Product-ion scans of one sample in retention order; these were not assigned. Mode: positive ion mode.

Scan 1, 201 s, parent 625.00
strong (>30%): 349.184
medium (5-30%): 84.081 107.050 144.102 152.063 225.094 288.145 350.188 362.218 363.163 382.187 426.212
weak (<5%): 112.113 119.050 135.045 165.070 197.096 213.092 225.197 270.138 349.373 365.158

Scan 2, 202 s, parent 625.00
strong (>30%): 349.184
medium (5-30%): 84.081 144.102 152.063 225.094 288.146 350.188 362.218 363.164 382.187 426.213
weak (<5%): 91.055 107.050 112.113 119.050 165.070 197.096 213.093 225.197 245.137 270.136 349.373

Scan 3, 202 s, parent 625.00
strong (>30%): 349.184
medium (5-30%): 84.081 144.102 152.063 197.097 225.093 288.145 350.188 363.164 382.187 426.213
weak (<5%): 107.050 112.113 153.069 165.070 179.085 213.092 245.137 270.137 349.373 362.217 365.159

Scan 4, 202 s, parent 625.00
strong (>30%): 349.184
medium (5-30%): 84.081 144.102 152.062 197.096 225.092 288.145 350.187 363.163 382.187 426.213
weak (<5%): 107.050 153.069 165.070 169.101 179.085 181.065 182.073 213.092 245.136 270.136 349.373

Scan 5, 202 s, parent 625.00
strong (>30%): 349.184
medium (5-30%): 84.081 144.102 152.063 179.085 181.065 197.096 225.092 288.145 350.187 363.163 382.186 426.213
weak (<5%): 153.069 154.077 165.070 169.101 178.079 182.073 213.092 270.135 349.373

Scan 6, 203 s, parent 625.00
strong (>30%): 349.184
medium (5-30%): 84.081 144.102 152.062 179.085 197.097 225.092 288.145 350.187 363.163 382.186 426.213
weak (<5%): 119.050 153.069 154.077 165.070 169.101 181.066 182.073 213.092 270.137 349.373

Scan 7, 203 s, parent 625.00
strong (>30%): 349.184
medium (5-30%): 84.081 144.102 152.062 197.097 225.092 288.145 350.187 363.162 382.186 426.212
weak (<5%): 107.050 112.113 119.050 153.069 165.070 179.086 181.066 182.073 213.092 249.197 349.373

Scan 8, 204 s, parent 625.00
strong (>30%): 349.184
medium (5-30%): 84.081 350.187 363.163
weak (<5%): 91.054 107.050 112.112 119.050 133.086 144.102 152.063 165.069 197.096 213.092 225.092 245.136 249.196 288.145 305.158 349.373 365.158 426.212

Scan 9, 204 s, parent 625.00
strong (>30%): 349.185
medium (5-30%): 84.081 119.050 213.092 350.188 363.163
weak (<5%): 89.060 91.055 107.050 112.113 133.086 144.102 152.063 165.070 225.092 245.137 249.197 288.146 305.158 364.167 365.158 426.214

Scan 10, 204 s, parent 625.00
strong (>30%): 349.184
medium (5-30%): 213.092 350.190 363.164
weak (<5%): 84.081 89.060 91.055 107.050 112.113 119.050 133.086 152.062 165.070 166.082 167.085 249.197 288.145 305.158 365.158

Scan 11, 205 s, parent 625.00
strong (>30%): 349.184
medium (5-30%): 84.081 107.050 119.050 152.063 165.070 213.092 249.196 350.188
weak (<5%): 91.055 112.113 144.102 151.123 166.081 167.085 225.092 245.136 288.145 342.153 349.373 362.217 365.157

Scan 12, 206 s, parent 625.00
strong (>30%): 349.184
medium (5-30%): 84.081 91.054 107.050 112.113 119.050 136.076 144.102 151.123 152.063 165.070 213.092 225.092 225.197 236.165 245.137 249.197 288.145 342.153 350.188 362.218 394.232

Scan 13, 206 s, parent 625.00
strong (>30%): 84.081 107.050 119.050 236.165 249.197 349.184
medium (5-30%): 91.055 112.113 121.089 132.066 136.076 144.101 151.123 152.062 197.096 213.092 225.092 225.197 244.124 288.145 350.187 394.232

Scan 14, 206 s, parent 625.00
strong (>30%): 84.081 91.055 107.050 112.113 119.050 151.123 225.092 236.165 249.197 349.184
medium (5-30%): 121.089 132.066 136.076 144.102 152.063 197.096 213.092 225.197 244.123 275.147 288.145 394.231

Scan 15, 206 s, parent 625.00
strong (>30%): 84.082 91.055 107.051 112.113 119.050 151.123 225.093 236.165 249.197
medium (5-30%): 69.045 121.088 132.066 136.076 144.102 152.062 197.096 213.092 225.197 270.145 288.145 349.184 394.232

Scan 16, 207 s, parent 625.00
strong (>30%): 84.081 91.055 107.050 119.049 151.123 197.096 225.092 236.165 249.197
medium (5-30%): 69.045 112.113 132.066 136.076 144.102 152.062 167.118 213.092 225.197 250.199 270.147 288.145 394.231

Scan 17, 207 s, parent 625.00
strong (>30%): 84.081 107.050 119.050 197.097 225.092 249.197 270.147
medium (5-30%): 69.045 91.055 112.112 132.066 136.076 144.102 151.123 152.062 167.118 169.101 179.085 213.092 225.197 288.146 394.231

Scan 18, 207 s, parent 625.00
strong (>30%): 119.050 197.097 225.092 249.197 270.148
medium (5-30%): 69.045 84.081 91.055 107.050 112.112 132.066 136.076 151.123 152.062 167.118 169.101 179.086 213.092 225.197 250.199 288.145 394.231

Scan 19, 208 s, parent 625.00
strong (>30%): 107.050 119.050 225.092 249.197
medium (5-30%): 69.045 84.081 91.055 112.113 132.066 136.076 144.102 151.123 152.063 167.118 169.101 179.085 197.096 225.198 250.199 270.148 288.145 394.232

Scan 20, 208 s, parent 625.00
strong (>30%): 107.050 119.050 249.197
medium (5-30%): 69.045 84.081 91.055 112.112 132.066 136.076 151.123 167.118 197.097 213.092 225.092 225.197 244.122 250.200 259.145 270.147 275.147 288.145 394.231

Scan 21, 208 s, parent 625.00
strong (>30%): 107.050 119.049 249.197
medium (5-30%): 69.045 84.081 91.055 112.112 132.066 136.076 144.102 151.123 167.118 213.091 218.155 225.197 242.118 244.122 250.200 259.145 275.147 288.145 394.231

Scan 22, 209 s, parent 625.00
strong (>30%): 107.050 119.049 244.122 249.197
medium (5-30%): 69.045 84.081 91.054 112.112 132.066 136.076 144.102 151.123 167.118 213.091 225.197 242.118 250.200 259.145 275.147 288.145 394.231 396.201

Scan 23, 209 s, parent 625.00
strong (>30%): 119.049 249.197
medium (5-30%): 69.045 84.081 91.054 107.050 112.113 132.066 136.076 144.102 151.123 167.118 213.092 225.196 244.122 250.200 259.145 275.148 288.145 394.231 396.202 433.205

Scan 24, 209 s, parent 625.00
strong (>30%): 119.050 151.123 249.197
medium (5-30%): 69.045 84.081 91.054 107.051 112.112 132.066 136.076 144.102 152.064 167.118 213.092 225.196 244.123 250.200 259.145 288.145 394.232 396.202 433.205

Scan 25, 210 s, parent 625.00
strong (>30%): 151.123 249.197
medium (5-30%): 69.045 84.081 91.055 107.050 112.112 119.050 132.066 144.102 150.091 152.063 167.118 213.092 225.197 244.123 250.200 259.146 288.145 394.231 396.203 433.205

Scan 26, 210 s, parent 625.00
strong (>30%): 249.197 394.232
medium (5-30%): 69.045 84.081 91.055 107.051 112.112 119.050 132.066 144.102 150.091 151.123 152.063 167.118 213.092 225.197 231.186 250.200 288.145 395.234 396.202 433.205

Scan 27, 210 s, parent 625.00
strong (>30%): 249.197 394.232
medium (5-30%): 69.045 84.081 91.055 107.050 112.112 119.050 132.066 144.102 150.091 151.123 152.063 165.070 167.118 213.092 225.197 250.200 288.144 396.202 407.189 433.204

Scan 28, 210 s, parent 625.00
strong (>30%): 249.197
medium (5-30%): 69.045 84.081 91.054 107.050 112.113 119.050 132.066 144.102 150.092 151.123 152.062 167.118 213.092 225.197 250.200 288.145 394.232 396.203 407.189 433.204 506.331

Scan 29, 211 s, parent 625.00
strong (>30%): 249.197
medium (5-30%): 69.045 84.081 91.054 107.050 112.112 119.050 144.102 150.092 151.123 152.063 165.070 167.118 213.092 225.197 250.200 288.145 319.174 394.231 396.203 407.188 433.204

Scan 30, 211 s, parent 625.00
strong (>30%): 249.197
medium (5-30%): 69.045 84.081 91.055 107.050 112.112 119.050 144.102 150.092 151.123 152.063 165.070 167.118 213.092 225.197 250.200 288.145 319.173 394.232 396.202 407.189 433.204

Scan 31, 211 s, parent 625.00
strong (>30%): 249.197
medium (5-30%): 69.045 84.081 91.055 107.050 112.112 119.050 144.102 151.123 152.063 165.069 167.118 213.091 225.196 231.186 250.200 288.144 319.172 394.231 396.202 407.189 433.204

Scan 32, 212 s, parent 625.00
strong (>30%): 249.197
medium (5-30%): 69.045 84.081 91.054 107.050 112.112 119.050 144.102 151.123 152.063 165.070 167.118 213.092 225.197 231.186 250.200 288.144 319.172 394.231 396.202 407.189 433.204

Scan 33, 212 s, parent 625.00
strong (>30%): 167.118 249.197
medium (5-30%): 69.045 84.081 91.055 107.050 112.113 119.050 144.102 150.092 151.123 152.063 165.070 213.092 225.197 250.200 288.145 392.190 394.232 396.203 407.189 433.205

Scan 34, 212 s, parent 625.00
strong (>30%): 167.118 249.197
medium (5-30%): 69.045 84.081 91.055 107.050 119.050 144.102 150.092 151.123 152.062 165.070 213.092 225.197 250.200 288.145 319.173 392.189 394.232 396.202 407.189 433.205

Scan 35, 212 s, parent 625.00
strong (>30%): 167.118 249.197
medium (5-30%): 69.045 84.081 91.055 107.050 119.050 144.102 150.091 151.123 152.063 165.070 213.092 225.197 250.200 256.134 288.145 392.190 394.232 396.202 407.189 433.205

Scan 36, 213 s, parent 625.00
strong (>30%): 167.118 249.197
medium (5-30%): 69.045 84.081 91.054 107.050 119.050 144.102 150.092 151.123 152.063 213.092 225.197 250.200 256.134 288.145 392.190 394.231 396.202 407.189 433.205
weak (<5%): 506.332

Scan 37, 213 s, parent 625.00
strong (>30%): 167.118 249.197
medium (5-30%): 69.045 84.081 91.055 107.050 119.050 144.102 150.092 151.123 152.064 213.092 225.197 250.200 288.145 392.189 394.232 396.203 407.189
weak (<5%): 231.186 256.134 506.332

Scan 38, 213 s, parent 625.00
strong (>30%): 167.118 249.197
medium (5-30%): 69.045 84.081 91.055 107.050 119.050 144.102 150.092 151.123 152.064 213.092 225.197 250.200 270.135 288.145 393.209 394.231 396.202 407.190 506.332
weak (<5%): 112.113

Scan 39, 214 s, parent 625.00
strong (>30%): 167.118 249.197 396.203
medium (5-30%): 69.045 84.081 91.055 107.050 112.113 119.050 144.102 151.123 152.063 213.092 225.197 250.200 270.135 288.145 393.210 394.231 397.205 407.190 506.332

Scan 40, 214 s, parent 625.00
strong (>30%): 84.081 167.118 249.197 393.210 396.203
medium (5-30%): 69.045 91.055 119.050 144.102 151.123 152.063 165.070 213.092 225.197 231.187 250.200 270.135 288.145 394.229 397.206 407.190 506.332

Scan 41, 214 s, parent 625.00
strong (>30%): 84.081 167.118 249.197 288.145 393.210 396.203 407.190
medium (5-30%): 69.045 91.055 119.050 144.102 151.123 152.062 165.070 213.092 225.197 231.186 250.200 270.135 394.226 397.206 506.332

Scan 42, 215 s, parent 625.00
strong (>30%): 84.081 167.118 213.092 249.197 288.145 393.210 396.203 407.190
medium (5-30%): 69.045 91.055 119.050 144.102 151.123 152.063 165.070 167.085 225.197 231.186 250.200 270.135 394.223 506.332

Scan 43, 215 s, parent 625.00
strong (>30%): 213.092 249.197 393.210
medium (5-30%): 69.045 84.081 91.055 119.050 144.102 151.123 152.063 165.070 167.118 225.197 231.186 250.200 270.135 288.145 394.221 396.203 407.190 410.183 506.332

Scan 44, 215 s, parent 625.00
strong (>30%): 249.197 393.210
medium (5-30%): 69.045 84.081 91.055 119.050 144.102 151.123 152.062 165.070 167.118 213.092 225.197 231.186 250.200 270.135 288.145 394.222 396.202 407.190 410.183 506.332

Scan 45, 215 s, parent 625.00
strong (>30%): 249.197 393.210 394.222
medium (5-30%): 69.045 84.081 91.055 107.050 144.102 151.123 152.062 165.069 167.118 213.092 225.197 231.186 250.200 270.135 288.145 396.203 407.189 410.184 506.332

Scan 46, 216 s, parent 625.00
strong (>30%): 249.197 393.210 394.222
medium (5-30%): 69.045 84.081 107.050 144.102 151.124 167.118 213.092 225.197 231.186 250.200 288.145 395.226 396.203 407.189 410.184 506.332
weak (<5%): 152.062 270.135 351.135

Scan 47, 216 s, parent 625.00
strong (>30%): 249.197 393.210
medium (5-30%): 69.045 84.081 107.050 144.102 151.123 167.118 213.092 225.197 231.186 250.200 288.145 394.221 396.203 407.190 506.332
weak (<5%): 270.136 395.225 409.183 410.185 512.286

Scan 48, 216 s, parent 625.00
strong (>30%): 249.197 393.210
medium (5-30%): 69.045 84.081 107.050 144.102 151.123 167.118 225.197 250.200 288.146 394.220 396.203 407.190 506.332
weak (<5%): 133.087 213.092 231.186 393.411 395.221 409.184 512.286

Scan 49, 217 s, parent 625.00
strong (>30%): 249.197 393.210
medium (5-30%): 69.045 84.081 107.050 144.102 151.124 167.118 225.197 250.200 288.145 394.218 396.203 407.189 506.332
weak (<5%): 77.039 133.087 213.092 393.411 395.220 409.183 512.286

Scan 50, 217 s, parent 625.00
strong (>30%): 249.198 393.211
medium (5-30%): 69.045 84.081 107.050 144.102 151.124 167.118 225.197 250.200 288.145 394.217 396.203 407.190 506.332
weak (<5%): 77.039 91.055 133.086 213.092 393.411 409.184 512.287

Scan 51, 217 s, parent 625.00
strong (>30%): 107.050 167.118 249.197 393.210
medium (5-30%): 69.045 84.081 144.102 151.123 213.092 225.197 250.200 288.145 394.217 396.203 397.206 407.190 506.332
weak (<5%): 77.039 91.055 270.135 409.184 512.287

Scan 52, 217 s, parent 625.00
strong (>30%): 107.050 249.197 393.210
medium (5-30%): 69.045 84.081 144.102 151.123 167.118 213.092 225.197 250.200 270.134 288.145 394.218 396.203 407.189 506.332 512.286
weak (<5%): 77.039 91.055 397.205 410.184

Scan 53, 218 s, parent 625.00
strong (>30%): 107.050 249.197 393.210
medium (5-30%): 69.045 84.081 144.102 151.124 167.118 184.074 225.197 250.201 288.145 394.219 396.203 407.190 410.185 506.332 512.286
weak (<5%): 213.091 270.134 393.411 409.184

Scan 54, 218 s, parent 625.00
strong (>30%): 393.210
medium (5-30%): 84.081 107.050 144.102 167.118 184.074 225.197 249.197 288.145 394.218 396.203 407.190 409.184 410.185 512.287
weak (<5%): 69.045 133.086 151.124 213.092 250.201 270.135 506.332

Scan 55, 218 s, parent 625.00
strong (>30%): 393.210
medium (5-30%): 107.050 249.197 288.145 394.218 407.190 409.184 512.286
weak (<5%): 77.039 84.081 89.060 104.108 133.086 144.102 167.118 184.074 213.092 225.197 362.242 396.204 410.186 506.332

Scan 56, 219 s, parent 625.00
strong (>30%): 393.210
medium (5-30%): 107.050 394.217 407.189
weak (<5%): 84.081 89.060 133.086 184.074 213.091 249.197 288.145 362.242 395.218 409.183 512.286

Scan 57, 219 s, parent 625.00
strong (>30%): 393.210
medium (5-30%): 107.050 394.215
weak (<5%): 133.086 213.092 362.242 395.214 407.190 409.184 512.286

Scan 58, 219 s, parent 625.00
strong (>30%): 107.050 393.210
medium (5-30%): 77.039 166.056 213.092 223.181 362.242 394.215 407.190
weak (<5%): 84.081 108.053 112.113 133.086 152.062 165.070 216.062 288.145 289.162 393.411 409.184 506.331 512.286

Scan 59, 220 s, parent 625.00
strong (>30%): 107.050 393.210
medium (5-30%): 77.039 79.055 108.053 112.113 152.062 165.070 166.056 213.092 216.061 223.181 230.118 289.163 362.242 367.145 394.215 506.332 512.286
weak (<5%): 84.081 119.049 167.085

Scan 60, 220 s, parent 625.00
strong (>30%): 107.050
medium (5-30%): 77.039 79.055 108.053 152.062 165.070 166.056 213.092 216.062 223.181 230.118 362.242 393.210 506.332 512.286
weak (<5%): 84.081 112.112 119.050 124.076 167.085 289.163 367.146

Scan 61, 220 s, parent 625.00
strong (>30%): 107.050
medium (5-30%): 77.039 79.055 108.053 152.063 213.092 216.061 393.210 506.332 512.286
weak (<5%): 112.112 119.050 124.076 165.070 166.055 167.085 223.181 230.118 288.145 289.162 362.242 367.145

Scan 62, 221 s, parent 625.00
strong (>30%): 107.050
medium (5-30%): 77.039 79.055 108.053 112.113 119.050 152.063 166.056 213.092 216.061 289.162 506.332 512.286
weak (<5%): 84.081 91.055 124.076 135.045 144.102 165.070 230.118 288.145 367.145

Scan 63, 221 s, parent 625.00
strong (>30%): 107.050
medium (5-30%): 77.039 79.055 84.081 91.055 108.052 112.112 119.050 135.045 144.102 152.063 165.069 166.056 213.092 216.061 288.145 289.162 506.332 512.287
weak (<5%): 167.085 230.118 388.234

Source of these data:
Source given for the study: cover crops
Setting: hydroponic
Material: root exudate
Method: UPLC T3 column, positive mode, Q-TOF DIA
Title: CoverCrop RootExudates LCMS/MS DIA
Keywords: cover crops, root exudates
Accession: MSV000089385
